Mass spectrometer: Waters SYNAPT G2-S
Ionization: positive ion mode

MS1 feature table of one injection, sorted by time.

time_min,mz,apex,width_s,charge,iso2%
20.04,221.1385,4.1e2,61,-,-
20.04,782.7163,4.0e2,20,-,-
20.04,716.5534,3.6e2,29,-,-
20.12,708.1258,6.9e2,140,-,-
20.12,246.7837,6.9e2,176,-,-
20.12,672.5285,5.2e2,50,-,-
20.12,162.0917,5.0e2,103,-,-
20.12,764.2144,4.7e2,69,-,-
20.12,331.1518,4.1e2,45,-,-
20.12,751.5178,3.7e2,29,-,-
20.18,782.1432,7.7e2,41,-,-
20.18,246.1809,6.5e2,131,-,-
20.18,685.4438,5.7e2,127,-,-
20.18,815.6363,5.6e2,29,-,-
20.18,547.3592,5.3e2,32,-,-
20.18,213.2401,4.4e2,131,-,-
20.26,723.5007,1.2e3,54,-,-
20.26,614.1725,1.1e3,32,-,-
20.26,489.3141,9.4e2,29,-,-
20.26,483.1763,8.9e2,69,-,-
20.26,837.2422,8.9e2,45,-,-
20.26,523.5992,8.3e2,225,-,-
20.26,709.4424,5.8e2,73,-,-
20.26,502.3705,4.5e2,37,-,-
20.26,264.7556,4.3e2,62,-,-
20.26,264.1960,4.2e2,25,-,-
20.26,289.7760,4.1e2,41,-,-
20.26,252.2059,3.8e2,29,-,-
20.32,129.1024,9.2e2,57,-,-
20.32,336.6896,8.9e2,226,-,-
20.32,792.6633,7.1e2,32,-,-
20.32,567.3259,6.8e2,131,-,-
20.32,260.7602,6.2e2,206,-,-
20.32,436.6308,5.6e2,32,-,-
20.32,773.5810,5.1e2,57,-,-
20.32,509.3602,5.0e2,61,-,-
20.32,344.2957,4.9e2,45,-,-
20.32,332.2146,4.1e2,37,-,-
20.32,644.4542,3.6e2,45,-,-
20.38,312.3644,8.8e2,45,-,-
20.38,399.2517,8.4e2,32,-,-
20.38,717.3606,7.4e2,37,-,-
20.38,693.4493,6.4e2,108,-,-
20.38,614.1884,6.2e2,29,-,-
20.38,389.2503,4.6e2,41,-,-
20.38,605.3910,4.2e2,32,-,-
20.38,740.4645,4.2e2,62,-,-
20.38,224.1634,3.9e2,49,-,-
20.38,746.5693,3.5e2,15,-,-
20.46,668.6158,1.0e3,42,-,-
20.46,252.1680,7.3e2,24,-,-
20.46,457.2705,5.4e2,57,-,-
20.46,227.1997,5.2e2,106,-,-
20.46,509.4291,4.9e2,37,-,-
20.46,503.3020,4.7e2,44,-,-
20.52,170.1295,1.1e3,73,-,-
20.52,621.3894,9.3e2,41,-,-
20.52,470.5778,8.1e2,115,-,-
20.52,184.1693,6.9e2,180,-,-
20.52,577.5146,4.8e2,20,-,-
20.52,561.3674,4.8e2,103,-,-
20.52,828.5109,4.3e2,41,-,-
20.52,234.1838,2.9e2,24,-,-
20.60,820.7437,3.9e2,50,-,-
20.60,239.1504,3.7e2,41,-,-
20.60,381.1066,3.6e2,25,-,-
20.66,347.1861,9.4e2,37,-,-
20.66,706.1383,7.9e2,44,-,-
20.66,787.6062,7.1e2,115,1,-
20.66,495.5994,5.2e2,147,-,-
20.66,737.4760,5.1e2,29,-,-
20.66,279.2055,4.7e2,74,-,-
20.66,262.1795,4.2e2,32,-,-
20.66,584.4694,4.0e2,29,-,-
20.66,551.3270,3.9e2,24,-,-
20.66,849.4419,3.9e2,37,-,-
20.66,308.2328,3.5e2,42,-,-
20.66,634.4477,3.1e2,33,-,-
20.74,371.3282,7.8e2,143,-,-
20.74,689.1909,7.5e2,66,-,-
20.74,786.6027,7.3e2,57,-,-
20.74,614.4781,5.4e2,52,-,-
20.74,236.1662,4.4e2,37,-,-
20.74,329.1936,4.3e2,37,-,-
20.74,270.3155,3.6e2,42,-,-
20.74,661.4607,3.5e2,37,-,-
20.80,792.6725,8.8e2,57,-,-
20.80,283.2638,7.0e2,37,-,-
20.80,703.4160,6.0e2,106,-,-
20.80,104.1074,5.1e2,57,-,-
20.80,564.6056,4.4e2,93,-,-
20.80,248.7817,3.9e2,66,-,-
20.80,347.7365,3.4e2,33,-,-
20.86,269.2666,7.3e2,94,-,-
20.86,374.3363,5.5e2,61,-,-
20.86,188.1287,3.6e2,29,-,-
20.86,223.1795,2.8e2,37,-,-
20.94,679.4340,5.3e2,82,-,-
20.94,181.1577,4.5e2,33,-,-
20.94,753.4708,4.1e2,57,-,-
